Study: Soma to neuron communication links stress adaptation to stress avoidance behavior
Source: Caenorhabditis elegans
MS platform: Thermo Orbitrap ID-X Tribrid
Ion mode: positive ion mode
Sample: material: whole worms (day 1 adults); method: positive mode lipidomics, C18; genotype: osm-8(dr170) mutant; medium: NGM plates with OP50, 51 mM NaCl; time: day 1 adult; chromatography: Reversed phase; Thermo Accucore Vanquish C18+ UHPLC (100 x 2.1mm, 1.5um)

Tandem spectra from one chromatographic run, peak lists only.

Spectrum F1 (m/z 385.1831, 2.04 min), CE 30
97.0644,0.90 118.0271,0.87 120.0978,1.00
170.9990,0.90 319.1804,0.76 347.7982,0.79

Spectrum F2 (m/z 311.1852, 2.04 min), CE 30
60.5289,0.72 69.2749,0.88 77.7309,0.84
123.0805,1.00 123.1163,0.89 130.8131,0.89
237.9500,0.89

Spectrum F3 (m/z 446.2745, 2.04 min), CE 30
88.1120,1.00 95.6675,0.39 123.1170,0.44
368.9753,0.47

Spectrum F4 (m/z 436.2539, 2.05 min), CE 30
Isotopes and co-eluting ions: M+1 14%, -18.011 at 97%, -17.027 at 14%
68.9264,0.78 105.8837,1.00 244.0813,0.85
266.7237,0.93 407.1097,0.76

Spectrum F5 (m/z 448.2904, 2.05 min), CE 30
88.1115,1.00 97.0644,0.94 99.0438,0.75
207.0766,0.59 268.8153,0.84

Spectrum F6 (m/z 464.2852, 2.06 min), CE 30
55.8680,0.30 74.7669,0.31 76.6007,0.37
79.6857,0.35 101.2788,0.31 201.2404,0.33
215.6128,0.29 323.2596,1.00

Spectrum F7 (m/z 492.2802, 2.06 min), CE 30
116.1350,0.48 123.1170,0.78 164.1177,0.52
197.2033,0.43 363.1724,1.00 365.2712,0.42
418.1369,0.42 419.2393,0.47

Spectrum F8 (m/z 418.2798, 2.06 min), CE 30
66.5284,0.63 86.1877,0.74 99.0441,1.00
149.3011,0.74 189.6438,0.80 235.9316,0.68
341.1958,0.61

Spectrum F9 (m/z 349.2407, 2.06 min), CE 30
77.0154,0.20 79.8739,0.24 85.9564,0.20
89.0596,1.00 94.1067,0.23 145.1230,0.46
175.1423,0.22

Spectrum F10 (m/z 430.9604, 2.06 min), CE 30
59.0604,0.81 107.8714,0.69 123.1167,1.00
126.8333,0.61 202.1076,0.74

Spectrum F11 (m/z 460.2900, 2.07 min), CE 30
86.1004,0.24 119.0849,1.00 135.0808,0.35
158.0496,0.24

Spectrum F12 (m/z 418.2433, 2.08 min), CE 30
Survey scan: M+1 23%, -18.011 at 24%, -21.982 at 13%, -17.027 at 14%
75.8800,0.72 97.0647,0.69 99.0439,0.93
127.1165,0.67 140.1041,1.00 194.0513,0.78
332.9270,0.76

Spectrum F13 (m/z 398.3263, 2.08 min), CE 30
85.0283,1.00 183.9075,0.47 381.7812,0.47
398.3293,0.84

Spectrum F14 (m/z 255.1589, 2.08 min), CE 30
109.0636,1.00

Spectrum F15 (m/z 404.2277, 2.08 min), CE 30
51.3254,0.81 57.5633,0.90 58.2781,0.92
65.0907,0.95 67.6464,0.73 88.1122,0.83
167.8015,1.00

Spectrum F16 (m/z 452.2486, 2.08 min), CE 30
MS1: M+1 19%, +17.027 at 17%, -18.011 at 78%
54.7264,0.50 54.7440,0.48 69.4222,0.48
103.4732,0.43 108.5134,0.49 133.0864,0.60
137.2896,0.50 311.2591,1.00

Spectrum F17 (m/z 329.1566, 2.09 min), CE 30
62.4204,0.59 73.1467,0.60 108.3702,0.53
112.8241,0.49 167.3357,0.53 251.9609,0.55
255.1190,0.61 329.1573,1.00

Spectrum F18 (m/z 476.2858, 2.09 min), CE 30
60.1519,0.41 90.2482,0.41 201.8830,0.44
335.2582,1.00

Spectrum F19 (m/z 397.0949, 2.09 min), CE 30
89.0597,0.32 105.0336,0.86 109.1005,0.40
119.0854,0.48 133.0858,0.30 258.9906,0.64
266.9593,0.41 284.9722,1.00

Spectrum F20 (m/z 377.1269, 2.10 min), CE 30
81.9076,0.22 107.8870,0.19 155.1937,0.21
235.0654,0.34 261.0449,0.49 279.0539,1.00
297.0652,0.76

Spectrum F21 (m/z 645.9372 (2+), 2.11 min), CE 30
166.1586,0.10 184.0733,0.31 184.1700,0.15
202.1073,0.08 341.2445,0.13 423.3240,0.08
438.2079,0.07 476.3171,0.21 495.3448,0.10
517.3632,0.10 645.9386,1.00 868.5505,0.08

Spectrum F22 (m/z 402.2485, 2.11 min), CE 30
73.7694,0.81 86.9469,0.98 90.0719,1.00
357.2610,0.96

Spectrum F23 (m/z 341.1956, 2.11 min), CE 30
97.0649,0.86 111.0440,0.95 174.1511,1.00

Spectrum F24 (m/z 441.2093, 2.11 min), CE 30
65.1825,0.89 84.6194,0.85 133.0854,1.00
155.0040,0.85

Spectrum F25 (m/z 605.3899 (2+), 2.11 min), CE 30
162.0759,0.29 170.0843,0.31 184.0738,0.43
216.1233,1.00 253.9460,0.26 498.3310,0.69
498.8373,0.41 567.3646,0.46 724.6282,0.30
1132.4260,0.33

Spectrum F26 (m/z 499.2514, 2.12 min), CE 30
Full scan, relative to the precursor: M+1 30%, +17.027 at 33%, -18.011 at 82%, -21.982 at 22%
91.6302,0.95 181.1156,1.00

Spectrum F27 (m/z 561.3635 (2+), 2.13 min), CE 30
202.1078,0.50 325.7270,0.31 561.3668,1.00
936.5744,0.36

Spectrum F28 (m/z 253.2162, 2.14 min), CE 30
57.0084,0.87 113.0593,1.00 194.2385,0.87

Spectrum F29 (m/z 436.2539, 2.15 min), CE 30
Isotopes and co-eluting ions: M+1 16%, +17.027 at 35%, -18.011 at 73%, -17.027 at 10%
99.0435,1.00 119.6065,0.89 198.3509,0.78
271.1973,0.75 298.5853,1.00 343.3083,0.89

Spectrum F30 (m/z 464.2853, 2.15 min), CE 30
60.9151,0.76 104.1109,0.91 113.0073,0.85
323.2609,1.00

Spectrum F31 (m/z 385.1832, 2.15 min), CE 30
88.1120,0.86 96.0483,0.70 97.0640,1.00
169.0872,0.63

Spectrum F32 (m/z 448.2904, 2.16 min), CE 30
88.1123,1.00 143.1006,0.84 353.2894,0.84
356.4331,0.78

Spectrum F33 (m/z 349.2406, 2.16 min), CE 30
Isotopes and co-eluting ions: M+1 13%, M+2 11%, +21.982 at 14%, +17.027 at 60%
83.0487,0.72 97.0484,0.56 97.0644,0.60
123.1164,0.77 137.1328,1.00 184.9481,0.60
218.0927,0.57

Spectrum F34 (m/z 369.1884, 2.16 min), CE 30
97.9940,0.70 192.1637,1.00 193.1618,0.88
297.7486,0.75

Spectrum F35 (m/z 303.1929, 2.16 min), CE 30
71.0986,1.00 101.8996,0.91 158.0298,1.00

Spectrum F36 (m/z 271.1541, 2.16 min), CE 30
62.0599,1.00 68.8867,0.11 82.9055,0.13
92.9469,0.12 113.0601,0.15 128.1194,0.13
254.2219,0.13

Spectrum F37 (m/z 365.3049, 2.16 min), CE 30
88.1119,1.00 97.3591,0.12 104.2128,0.14

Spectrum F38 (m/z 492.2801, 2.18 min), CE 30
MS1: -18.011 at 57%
70.0318,0.47 206.1782,0.49 225.1045,0.47
363.1716,1.00 449.9672,0.43

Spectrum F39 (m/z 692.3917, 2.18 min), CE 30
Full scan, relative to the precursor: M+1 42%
91.4845,0.02 96.1401,0.02 172.2763,0.03
184.0732,1.00 185.0760,0.04

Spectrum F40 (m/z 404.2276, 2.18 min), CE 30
142.5217,0.96 166.0512,0.79 169.4490,1.00
219.7997,0.95

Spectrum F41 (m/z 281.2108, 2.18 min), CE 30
57.0699,0.07 83.0490,0.03 104.9925,0.04
123.0806,0.03 123.1167,0.02 149.0231,0.67
150.0265,0.90 151.0282,1.00 152.0309,0.02
181.1584,0.02

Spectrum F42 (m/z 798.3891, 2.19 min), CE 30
108.9297,0.20 160.1216,0.18 184.0735,0.64
225.1118,1.00

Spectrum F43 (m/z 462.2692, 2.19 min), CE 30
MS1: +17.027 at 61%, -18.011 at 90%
62.8848,0.71 67.0819,0.75 79.8779,0.68
82.1161,0.65 83.0252,0.80 86.9747,0.71
119.8692,0.71 202.9665,0.72 249.1749,1.00
273.1922,0.68 278.2583,0.67 337.1742,0.83
350.3326,0.85 360.9494,0.80 375.2348,0.78
409.9774,0.68 410.1316,0.79 454.3048,0.79

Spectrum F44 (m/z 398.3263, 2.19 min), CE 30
96.8724,0.49 101.0965,0.95 135.0910,0.53
199.0720,1.00 257.9778,0.44

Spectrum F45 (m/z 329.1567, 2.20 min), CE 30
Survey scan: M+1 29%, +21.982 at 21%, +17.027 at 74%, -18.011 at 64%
111.6511,0.77 202.4905,0.83 234.3068,0.84
253.2626,0.78 329.1566,1.00

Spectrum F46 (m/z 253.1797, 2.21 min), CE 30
226.1922,1.00

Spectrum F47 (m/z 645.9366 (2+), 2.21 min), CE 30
140.1444,0.14 142.4638,0.14 154.7729,0.14
184.0727,0.83 192.2591,0.14 297.1814,0.14
341.2431,0.17 382.8522,0.15 476.3167,0.25
476.8206,0.20 645.9396,1.00 732.6378,0.15
762.7958,0.20

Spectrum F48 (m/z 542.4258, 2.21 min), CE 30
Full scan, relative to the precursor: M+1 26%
71.0854,0.39 85.1011,0.84 88.1123,0.32
89.0594,0.92 133.0860,1.00 184.0735,0.94
201.0078,0.34 279.8030,0.36 458.7600,0.34
539.5246,0.40

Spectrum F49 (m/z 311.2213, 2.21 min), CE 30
69.0698,0.97 99.0805,0.94 109.1009,0.85
111.1166,1.00 123.1173,0.76 213.1302,0.79

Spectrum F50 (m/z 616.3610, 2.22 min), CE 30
67.2640,0.06 90.0264,0.06 124.5823,0.07
184.0732,1.00 191.4462,0.06 530.4319,0.05

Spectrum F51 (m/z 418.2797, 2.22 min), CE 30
59.9007,0.96 66.9504,0.91 88.1120,0.95
171.1379,0.87 323.8064,1.00

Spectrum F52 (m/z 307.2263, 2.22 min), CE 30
55.8072,1.00 56.4840,0.68 72.6399,0.79
81.0354,0.74 91.8650,0.65 102.5972,0.61
128.7250,0.64 142.3529,0.68

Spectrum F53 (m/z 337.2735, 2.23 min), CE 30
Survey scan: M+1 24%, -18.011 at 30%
59.0608,0.47 60.0806,1.00 102.9137,0.44
121.1023,0.38 123.0797,0.47 127.1114,0.42
308.8460,0.47 337.2752,0.58

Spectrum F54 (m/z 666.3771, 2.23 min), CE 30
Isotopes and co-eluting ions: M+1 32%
86.0961,0.07 105.8185,0.04 184.0731,1.00

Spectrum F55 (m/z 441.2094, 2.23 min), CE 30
71.0337,0.94 72.1951,0.87 72.9389,1.00
207.6640,0.82 374.0765,0.88

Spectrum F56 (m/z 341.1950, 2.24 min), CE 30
97.0646,0.98 102.9863,0.94 136.1247,0.93
170.8780,1.00

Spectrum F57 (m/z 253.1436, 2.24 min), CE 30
57.3881,0.98 81.6128,0.85 88.1726,0.94
116.1367,1.00 123.0807,1.00 146.7399,0.93
253.1409,0.98

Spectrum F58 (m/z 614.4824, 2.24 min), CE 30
89.0592,1.00 99.0436,0.65 133.0854,0.83
200.0352,0.60

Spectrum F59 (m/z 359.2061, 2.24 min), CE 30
59.0603,0.49 86.3472,0.31 89.3111,0.32
94.7383,0.34 110.6224,0.29 226.4899,0.29
249.8878,0.34 275.6741,0.34 341.2103,1.00
341.4471,0.36

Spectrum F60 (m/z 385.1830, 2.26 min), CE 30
59.0605,0.67 88.1115,0.54 97.0650,1.00
109.0644,0.55 130.1227,0.55
